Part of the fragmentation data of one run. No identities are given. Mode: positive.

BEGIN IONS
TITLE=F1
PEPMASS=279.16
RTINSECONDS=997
90.948 30
118.943 179
136.953 151
149.023 390
150.027 37
160.990 489
177.005 49
179.000 999
180.003 63
197.011 28
END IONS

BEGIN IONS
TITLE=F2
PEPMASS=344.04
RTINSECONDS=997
89.060 163
98.985 999
113.060 12
116.995 15
133.086 128
174.992 389
176.989 78
177.112 23
251.000 52
252.997 28
END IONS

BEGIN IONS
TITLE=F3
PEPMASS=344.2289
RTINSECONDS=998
89.060 133
98.985 999
116.995 26
133.086 54
174.992 144
176.989 30
END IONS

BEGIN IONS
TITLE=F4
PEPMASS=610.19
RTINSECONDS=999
133.086 637
167.055 211
173.060 271
227.200 500
239.095 532
285.009 842
299.061 599
355.070 999
356.070 358
418.995 245
END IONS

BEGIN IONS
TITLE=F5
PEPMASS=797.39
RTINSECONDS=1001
517.302 150
518.305 212
535.322 208
536.316 184
608.330 148
609.332 280
733.420 221
762.428 259
763.431 999
764.434 413
END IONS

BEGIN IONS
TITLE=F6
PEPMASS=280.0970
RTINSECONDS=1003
57.071 88
90.948 85
118.943 510
136.953 422
149.023 528
150.027 54
160.990 466
179.000 999
180.003 73
226.893 41
END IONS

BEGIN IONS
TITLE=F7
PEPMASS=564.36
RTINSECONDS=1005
125.000 161
133.086 999
167.070 145
169.026 120
173.060 220
175.075 195
177.112 224
179.107 115
197.117 145
535.313 311
END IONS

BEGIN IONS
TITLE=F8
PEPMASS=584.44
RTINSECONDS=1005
133.086 293
167.070 73
173.060 158
175.076 63
177.112 81
179.107 66
197.117 90
227.201 999
228.204 162
241.143 77
END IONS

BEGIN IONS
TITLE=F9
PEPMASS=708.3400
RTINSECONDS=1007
147.080 187
165.091 999
166.094 110
167.070 119
169.026 223
173.060 648
175.076 133
177.112 130
209.117 285
239.127 172
END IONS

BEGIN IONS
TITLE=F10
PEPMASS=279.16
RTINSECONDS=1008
90.948 30
118.943 187
136.953 134
149.023 435
150.027 39
160.989 485
177.005 48
179.000 999
180.003 61
197.011 30
END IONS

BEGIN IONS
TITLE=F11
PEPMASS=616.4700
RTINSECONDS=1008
133.086 999
167.070 298
173.060 519
175.076 257
177.112 261
179.107 172
197.117 169
227.200 402
239.127 155
285.112 127
END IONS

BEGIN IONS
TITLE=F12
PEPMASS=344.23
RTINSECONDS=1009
87.045 17
89.060 243
98.985 999
113.060 27
133.086 185
174.992 366
176.989 76
177.112 33
251.000 48
252.997 28
END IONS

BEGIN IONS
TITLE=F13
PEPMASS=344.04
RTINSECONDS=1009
89.060 206
98.985 999
113.060 28
116.995 15
133.086 152
174.992 377
176.989 71
177.112 30
251.000 51
252.997 26
END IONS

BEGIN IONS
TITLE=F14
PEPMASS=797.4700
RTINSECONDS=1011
165.091 214
486.279 144
518.305 265
535.323 199
536.317 205
609.332 292
733.420 386
734.422 169
763.431 999
764.434 431
END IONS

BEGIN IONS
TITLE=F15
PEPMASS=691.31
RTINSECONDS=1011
165.091 768
167.070 314
173.060 999
175.076 289
177.112 289
239.127 385
241.142 228
277.181 294
367.212 915
368.216 201
END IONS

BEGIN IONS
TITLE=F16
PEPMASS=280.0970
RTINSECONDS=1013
57.071 90
90.948 76
118.943 519
136.953 407
149.023 566
150.027 52
160.990 467
179.000 999
180.002 69
226.894 43
END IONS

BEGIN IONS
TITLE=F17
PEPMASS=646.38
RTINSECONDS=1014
167.071 278
171.138 222
173.060 546
175.076 226
249.185 255
277.180 425
295.191 231
323.186 288
367.211 999
368.215 245
END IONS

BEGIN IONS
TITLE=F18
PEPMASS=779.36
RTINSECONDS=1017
165.091 192
485.276 215
517.302 495
534.329 260
535.314 321
608.329 433
732.422 430
733.428 168
762.428 999
763.431 407
END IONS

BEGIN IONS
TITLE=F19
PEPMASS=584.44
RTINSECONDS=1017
133.086 288
167.071 91
173.060 182
175.076 86
177.112 80
197.117 69
227.201 999
228.204 161
239.128 68
241.143 65
END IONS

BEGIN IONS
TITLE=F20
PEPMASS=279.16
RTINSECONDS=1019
90.948 33
118.943 170
136.953 149
149.023 415
150.027 37
160.990 466
177.005 50
179.000 999
180.002 61
197.011 30
END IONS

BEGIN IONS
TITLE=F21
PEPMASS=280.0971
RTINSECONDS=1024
57.071 121
90.948 69
118.943 521
136.953 411
149.023 745
150.027 73
160.990 468
179.000 999
180.003 72
226.894 60
END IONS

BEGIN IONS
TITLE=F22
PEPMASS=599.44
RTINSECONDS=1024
133.086 999
167.070 290
173.060 805
175.076 388
177.112 243
179.107 184
197.117 196
227.201 210
239.127 198
255.232 312
END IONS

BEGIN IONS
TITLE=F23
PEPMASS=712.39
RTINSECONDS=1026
173.060 999
175.076 308
179.107 288
197.118 420
239.128 317
241.143 567
255.138 362
337.162 433
381.189 390
413.195 304
END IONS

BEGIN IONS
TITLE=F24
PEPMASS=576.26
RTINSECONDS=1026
121.065 999
133.086 642
165.091 503
167.070 169
173.060 389
175.076 238
177.112 153
197.117 111
209.117 124
239.128 95
END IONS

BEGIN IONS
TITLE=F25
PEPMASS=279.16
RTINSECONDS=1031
118.943 182
136.953 135
149.023 532
150.027 47
160.990 453
177.005 47
179.000 999
180.003 60
197.011 33
226.894 37
END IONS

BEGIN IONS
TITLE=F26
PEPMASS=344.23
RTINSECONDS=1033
89.060 132
98.985 999
113.060 10
116.995 16
133.086 96
174.992 370
176.989 78
177.112 18
251.000 53
252.997 31
END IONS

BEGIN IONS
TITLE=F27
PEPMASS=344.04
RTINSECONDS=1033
89.060 110
98.985 999
116.995 17
133.086 86
174.992 380
176.989 76
177.112 16
251.000 51
252.997 31
END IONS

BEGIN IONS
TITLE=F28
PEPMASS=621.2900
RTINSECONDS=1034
133.086 432
147.081 120
165.091 999
166.094 124
169.026 100
173.060 383
175.075 143
177.113 114
209.117 184
239.127 98
END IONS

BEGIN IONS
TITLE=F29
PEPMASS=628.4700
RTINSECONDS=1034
133.086 335
167.070 111
173.060 256
175.076 312
197.117 106
219.102 93
227.201 999
228.204 159
239.128 90
241.143 103
END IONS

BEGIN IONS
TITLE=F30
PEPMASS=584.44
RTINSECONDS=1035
133.086 319
167.070 115
173.060 249
175.075 136
177.112 84
197.117 82
227.201 999
228.204 156
239.128 70
367.211 70
END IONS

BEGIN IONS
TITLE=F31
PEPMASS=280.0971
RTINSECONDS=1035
57.071 111
72.938 40
90.948 72
118.943 520
136.953 408
149.023 710
150.027 72
160.989 455
179.000 999
180.002 71
END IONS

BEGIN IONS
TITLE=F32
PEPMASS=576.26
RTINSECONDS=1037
121.065 999
122.068 91
133.086 307
165.091 534
166.094 56
167.070 83
173.060 211
175.075 120
177.112 74
209.117 109
END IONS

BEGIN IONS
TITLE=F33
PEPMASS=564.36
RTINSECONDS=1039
125.000 195
133.086 999
167.070 213
169.026 134
173.060 442
175.075 316
177.112 236
197.117 123
239.127 142
535.312 125
END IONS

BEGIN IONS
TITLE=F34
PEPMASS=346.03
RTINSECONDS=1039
89.060 113
98.985 999
113.060 39
116.995 16
133.086 81
174.992 303
176.989 118
177.112 15
251.000 32
252.997 33
END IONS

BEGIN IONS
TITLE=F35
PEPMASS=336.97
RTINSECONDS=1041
89.060 95
149.023 288
222.899 124
226.894 135
236.878 673
240.909 228
252.893 82
253.880 184
254.888 999
295.927 263
END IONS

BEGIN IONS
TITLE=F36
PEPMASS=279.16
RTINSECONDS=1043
90.948 36
118.943 161
136.953 145
149.023 677
150.027 67
160.990 413
177.005 45
179.000 999
180.003 61
197.011 33
END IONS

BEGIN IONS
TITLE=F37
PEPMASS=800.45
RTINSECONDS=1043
113.060 999
133.086 322
169.101 69
173.060 173
175.075 138
209.133 108
211.148 75
239.127 93
241.143 78
255.138 225
END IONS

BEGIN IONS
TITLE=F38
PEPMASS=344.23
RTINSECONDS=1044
89.060 135
98.985 999
116.995 15
133.086 98
174.992 384
176.989 79
177.112 20
251.000 50
252.997 29
325.212 15
END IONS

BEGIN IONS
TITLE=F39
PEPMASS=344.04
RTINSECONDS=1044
89.060 169
98.985 999
116.995 16
133.086 128
174.992 379
176.989 81
177.112 25
251.000 52
252.997 27
325.212 22
END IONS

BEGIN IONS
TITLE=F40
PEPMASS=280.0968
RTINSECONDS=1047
57.071 72
72.938 42
90.948 96
118.943 524
136.953 437
149.023 437
150.027 44
160.989 491
179.000 999
180.002 72
END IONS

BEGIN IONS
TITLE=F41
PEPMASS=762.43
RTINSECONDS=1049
173.060 979
175.075 635
227.200 963
277.181 547
367.212 941
517.303 815
535.316 540
608.330 629
732.423 640
762.432 999
END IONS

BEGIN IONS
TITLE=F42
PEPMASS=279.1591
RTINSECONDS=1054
57.071 87
90.948 77
118.943 472
136.953 473
149.023 561
150.027 56
160.989 619
177.005 48
179.000 999
180.002 59
END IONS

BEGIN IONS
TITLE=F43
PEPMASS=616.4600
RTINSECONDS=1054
133.086 999
167.070 293
169.101 169
173.060 611
175.076 277
177.113 297
179.106 175
197.117 179
227.200 442
239.128 185
END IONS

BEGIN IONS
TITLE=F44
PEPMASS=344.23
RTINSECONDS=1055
89.060 139
98.985 999
116.995 18
133.086 103
174.992 385
176.989 81
177.112 20
251.000 51
252.997 29
END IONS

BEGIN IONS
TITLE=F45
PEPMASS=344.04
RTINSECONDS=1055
89.060 139
98.985 999
116.995 17
133.086 103
174.992 377
176.989 74
177.112 20
251.000 51
252.997 28
END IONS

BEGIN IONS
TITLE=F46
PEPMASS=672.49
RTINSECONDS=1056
167.070 140
173.060 263
175.076 162
177.112 115
179.107 91
197.117 108
227.201 999
228.204 163
239.128 98
241.143 117
END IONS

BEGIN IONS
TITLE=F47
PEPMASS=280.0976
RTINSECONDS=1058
57.071 84
90.948 76
118.943 549
136.953 390
149.023 497
150.027 51
160.990 495
179.000 999
180.003 74
226.894 59
END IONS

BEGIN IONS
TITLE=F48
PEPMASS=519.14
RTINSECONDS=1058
113.060 353
133.086 473
149.045 124
167.056 342
173.060 109
177.112 106
299.061 999
300.062 266
301.059 125
344.976 266
END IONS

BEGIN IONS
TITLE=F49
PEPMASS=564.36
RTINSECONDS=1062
125.000 199
133.086 999
167.071 169
169.026 166
173.060 383
175.075 282
177.113 233
197.117 124
239.127 111
425.827 114
END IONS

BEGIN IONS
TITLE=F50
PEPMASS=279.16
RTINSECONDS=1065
118.943 189
136.953 134
149.023 357
150.027 34
160.989 480
177.005 50
179.000 999
180.002 62
197.011 32
226.893 44
END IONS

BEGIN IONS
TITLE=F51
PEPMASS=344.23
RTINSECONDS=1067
89.060 123
98.985 999
116.995 16
133.086 90
174.992 388
176.989 81
177.112 17
251.000 54
252.997 29
END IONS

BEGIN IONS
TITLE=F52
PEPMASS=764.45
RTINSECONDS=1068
173.060 501
487.292 505
519.318 999
536.345 422
537.331 461
610.345 448
716.431 348
734.434 682
735.436 327
764.447 932
END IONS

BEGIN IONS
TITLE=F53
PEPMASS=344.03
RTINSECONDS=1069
89.060 138
98.985 999
116.995 16
133.086 105
174.992 377
176.989 77
177.112 21
251.000 52
252.997 28
END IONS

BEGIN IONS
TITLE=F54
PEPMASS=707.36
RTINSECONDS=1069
165.091 429
169.026 74
173.060 999
174.063 117
175.076 97
177.113 79
209.117 105
217.086 83
247.112 177
337.143 96
END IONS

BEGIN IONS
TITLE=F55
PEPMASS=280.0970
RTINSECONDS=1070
57.071 79
72.938 38
90.948 73
118.943 524
136.953 429
149.023 502
150.027 53
160.990 487
179.000 999
180.003 72
END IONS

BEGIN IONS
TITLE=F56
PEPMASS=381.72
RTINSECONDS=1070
107.086 49
125.096 68
135.081 151
153.091 85
158.092 45
163.075 35
175.119 86
181.086 999
182.089 109
198.113 206
END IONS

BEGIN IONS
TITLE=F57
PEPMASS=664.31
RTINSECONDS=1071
165.091 502
167.071 96
173.060 999
174.063 140
175.076 144
177.113 91
209.117 99
217.086 87
239.128 79
247.112 187
END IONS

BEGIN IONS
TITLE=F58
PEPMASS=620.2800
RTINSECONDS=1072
133.086 697
165.091 871
167.071 196
173.060 999
174.063 135
175.076 289
177.112 187
209.117 178
285.112 134
367.211 156
END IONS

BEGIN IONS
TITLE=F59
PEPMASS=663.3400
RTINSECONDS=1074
165.091 346
167.071 66
173.060 999
174.063 103
175.076 120
177.112 70
209.117 87
217.086 75
247.112 190
337.143 67
END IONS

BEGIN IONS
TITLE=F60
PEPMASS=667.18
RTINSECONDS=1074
167.056 207
167.070 195
173.060 550
175.076 335
225.043 210
239.128 188
255.138 295
285.009 194
359.028 999
360.029 330
END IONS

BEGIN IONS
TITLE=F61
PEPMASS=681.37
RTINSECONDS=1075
149.060 36
167.070 28
173.060 999
174.063 135
217.086 49
247.112 123
265.122 84
293.116 66
337.143 119
338.146 28
END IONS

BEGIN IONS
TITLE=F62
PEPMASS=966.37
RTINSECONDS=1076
225.102 309
270.123 391
306.145 352
385.186 300
403.197 576
557.250 375
575.261 999
576.266 370
603.257 490
655.188 241
END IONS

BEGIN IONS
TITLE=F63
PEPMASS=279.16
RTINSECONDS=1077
90.948 28
118.943 189
136.953 144
149.023 373
150.027 33
160.990 481
177.005 49
179.000 999
180.003 65
197.011 31
END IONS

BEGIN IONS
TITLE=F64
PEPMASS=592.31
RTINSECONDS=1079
133.086 238
173.060 999
174.063 119
239.095 211
247.112 118
285.010 620
286.010 133
299.062 263
355.070 333
356.070 105
END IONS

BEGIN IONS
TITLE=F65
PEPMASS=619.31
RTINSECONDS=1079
133.086 334
149.060 78
165.091 350
173.060 999
174.063 133
175.076 161
177.113 84
209.117 84
217.086 80
247.112 184
END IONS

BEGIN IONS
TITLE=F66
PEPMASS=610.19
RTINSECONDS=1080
133.086 447
167.056 207
175.075 273
227.200 343
239.095 534
285.010 758
299.062 539
355.070 999
356.070 327
418.995 217
END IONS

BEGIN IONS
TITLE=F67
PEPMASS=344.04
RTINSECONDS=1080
89.060 143
98.985 999
116.995 16
133.086 113
174.992 384
176.989 79
177.112 22
251.000 50
252.997 29
END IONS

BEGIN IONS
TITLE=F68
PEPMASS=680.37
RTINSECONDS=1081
167.070 90
169.101 73
173.060 999
174.063 135
175.076 83
177.113 93
217.086 69
247.112 109
265.122 74
337.142 106
END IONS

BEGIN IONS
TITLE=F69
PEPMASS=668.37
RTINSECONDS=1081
167.056 238
167.070 249
173.060 500
175.076 452
209.133 431
239.127 290
255.138 792
359.028 999
360.029 387
361.026 237
END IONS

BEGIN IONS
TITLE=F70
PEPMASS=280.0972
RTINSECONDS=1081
57.071 92
90.948 69
118.943 521
136.953 379
149.023 570
150.027 58
160.990 482
177.005 40
179.000 999
180.003 75
END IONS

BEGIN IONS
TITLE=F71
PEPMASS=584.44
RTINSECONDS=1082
133.086 252
167.071 83
171.138 78
173.060 144
175.076 121
177.112 64
227.201 999
228.204 163
241.143 68
285.112 60
END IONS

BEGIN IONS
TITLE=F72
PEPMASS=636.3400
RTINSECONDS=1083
133.086 205
167.071 68
173.060 999
174.063 121
175.076 64
177.112 56
247.112 120
265.122 85
293.115 61
337.142 101
END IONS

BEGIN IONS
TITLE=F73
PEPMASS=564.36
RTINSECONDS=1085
125.000 210
133.086 999
167.070 151
169.026 164
173.060 263
175.076 435
177.112 270
197.096 128
285.111 166
425.828 128
END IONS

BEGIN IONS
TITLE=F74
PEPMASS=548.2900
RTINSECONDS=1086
125.000 46
133.086 204
167.070 63
173.060 999
174.063 117
175.076 49
247.112 117
265.122 93
293.116 68
337.143 59
END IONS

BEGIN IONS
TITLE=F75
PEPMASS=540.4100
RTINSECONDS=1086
113.060 687
133.086 229
171.138 158
173.059 113
199.169 92
227.200 999
228.204 165
299.061 130
300.062 100
301.059 173
END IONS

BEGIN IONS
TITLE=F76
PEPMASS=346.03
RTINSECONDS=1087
89.060 121
98.985 999
113.060 33
116.995 15
133.086 88
174.992 295
176.989 116
251.000 31
252.997 34
313.273 18
END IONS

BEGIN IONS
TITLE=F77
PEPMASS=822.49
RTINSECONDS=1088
173.060 138
545.334 120
562.360 132
563.347 168
636.360 405
637.363 163
760.449 121
790.459 999
791.462 523
792.466 145
END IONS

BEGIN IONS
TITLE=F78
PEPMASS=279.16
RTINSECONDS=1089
90.948 33
118.943 171
136.953 153
149.023 373
150.027 36
160.990 486
161.992 27
177.005 49
179.000 999
180.002 64
END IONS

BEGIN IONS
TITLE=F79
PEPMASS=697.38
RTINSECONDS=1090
105.034 300
113.060 999
114.063 62
133.086 242
173.060 108
175.076 165
197.117 75
219.101 98
227.200 64
241.143 119
END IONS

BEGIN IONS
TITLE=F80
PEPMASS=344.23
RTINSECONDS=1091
89.060 133
98.985 999
116.995 15
133.086 100
174.992 378
176.989 79
177.112 17
251.000 50
252.997 29
END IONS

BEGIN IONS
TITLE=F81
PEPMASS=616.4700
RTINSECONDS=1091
133.086 999
167.071 295
169.101 194
173.060 572
175.075 564
177.112 270
179.107 171
197.117 195
227.201 515
239.128 189
END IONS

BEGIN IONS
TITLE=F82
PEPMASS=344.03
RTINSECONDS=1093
89.060 232
98.985 999
101.024 14
116.995 20
133.086 174
174.992 385
176.989 77
177.112 34
251.000 55
252.997 27
END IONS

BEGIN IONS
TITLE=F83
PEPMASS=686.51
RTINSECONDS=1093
167.070 359
173.060 739
175.076 392
177.112 308
225.043 291
359.028 999
360.029 431
361.026 367
668.494 550
686.504 800
END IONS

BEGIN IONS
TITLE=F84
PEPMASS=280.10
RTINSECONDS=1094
90.948 35
118.943 188
136.953 162
149.023 374
150.027 37
160.989 463
177.005 38
179.000 999
180.003 74
197.011 32
END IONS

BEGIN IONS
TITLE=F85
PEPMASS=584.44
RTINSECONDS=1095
133.086 234
167.070 82
171.138 87
173.060 137
175.076 95
197.117 62
199.169 64
227.201 999
228.204 160
241.143 59
END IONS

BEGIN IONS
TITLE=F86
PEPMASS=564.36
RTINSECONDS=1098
125.000 255
133.086 999
167.071 136
169.026 187
173.060 412
175.075 468
177.112 256
179.106 100
285.111 126
425.827 150
END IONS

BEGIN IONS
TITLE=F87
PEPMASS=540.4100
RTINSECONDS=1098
113.060 531
133.086 203
171.138 128
173.059 95
199.169 103
227.200 999
228.204 163
299.062 137
300.062 111
301.059 163
END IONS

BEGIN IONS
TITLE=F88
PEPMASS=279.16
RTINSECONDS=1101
90.948 28
118.943 178
136.953 135
149.023 379
150.027 34
160.989 459
177.005 47
179.000 999
180.003 60
197.011 30
END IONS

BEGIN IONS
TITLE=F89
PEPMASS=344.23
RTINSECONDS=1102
89.060 143
98.985 999
116.995 13
133.086 104
174.992 378
176.989 76
177.112 20
251.000 52
252.997 30
END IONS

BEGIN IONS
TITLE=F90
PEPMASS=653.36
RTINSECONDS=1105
105.034 309
113.060 999
114.063 60
133.086 251
173.060 103
175.076 129
197.117 66
219.101 63
227.201 109
241.143 83
END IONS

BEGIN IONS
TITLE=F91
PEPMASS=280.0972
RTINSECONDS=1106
57.071 77
90.948 68
118.943 530
136.953 380
149.023 474
150.027 46
160.989 475
177.005 39
179.000 999
180.002 71
END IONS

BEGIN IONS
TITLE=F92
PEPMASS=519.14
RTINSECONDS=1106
113.060 321
133.086 406
149.045 118
167.056 313
173.060 107
299.062 999
300.062 260
301.059 128
344.976 262
359.028 107
END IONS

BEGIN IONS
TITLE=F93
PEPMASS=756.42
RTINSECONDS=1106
167.070 298
169.101 447
173.060 999
175.076 401
211.148 510
255.138 679
299.062 380
301.143 752
327.159 340
345.169 550
END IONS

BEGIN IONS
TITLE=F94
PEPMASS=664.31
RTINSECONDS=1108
165.091 999
167.071 340
169.101 268
173.060 757
175.076 401
177.112 310
179.107 237
197.117 233
209.117 242
239.128 312
END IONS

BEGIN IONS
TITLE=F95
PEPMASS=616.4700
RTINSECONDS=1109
133.086 999
167.070 294
169.101 220
173.060 544
175.075 379
177.112 230
179.106 176
197.117 188
227.200 591
239.127 190
END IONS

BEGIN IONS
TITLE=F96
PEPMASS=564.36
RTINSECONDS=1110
125.000 273
133.086 999
167.070 129
169.026 193
173.060 256
175.075 376
177.112 266
219.102 104
239.127 100
425.827 135
END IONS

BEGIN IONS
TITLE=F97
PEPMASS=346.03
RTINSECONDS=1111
89.060 97
98.985 999
113.060 26
116.995 16
133.086 69
174.992 296
176.989 121
251.000 34
252.997 33
313.273 19
END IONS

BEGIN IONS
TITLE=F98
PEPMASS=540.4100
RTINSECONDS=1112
113.060 427
133.086 170
171.138 116
173.060 94
199.169 100
227.201 999
228.204 166
299.062 131
300.062 93
301.059 169
END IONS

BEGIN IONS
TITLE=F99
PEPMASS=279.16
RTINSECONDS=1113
90.948 34
118.943 179
136.953 148
149.023 519
150.027 48
160.989 506
177.005 47
179.000 999
180.002 65
226.893 32
END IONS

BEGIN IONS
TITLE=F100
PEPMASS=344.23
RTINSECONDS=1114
87.045 11
89.060 182
98.985 999
116.995 15
133.086 136
174.992 375
176.989 73
177.112 27
251.000 48
252.997 30
END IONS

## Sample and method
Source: Theonella swinhoei
Mass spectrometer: Q Exactive
Study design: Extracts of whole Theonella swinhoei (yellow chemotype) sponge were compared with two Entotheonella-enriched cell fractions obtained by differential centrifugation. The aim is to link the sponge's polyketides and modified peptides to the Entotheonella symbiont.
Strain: yellow chemotype
Material: whole sponge
Dataset: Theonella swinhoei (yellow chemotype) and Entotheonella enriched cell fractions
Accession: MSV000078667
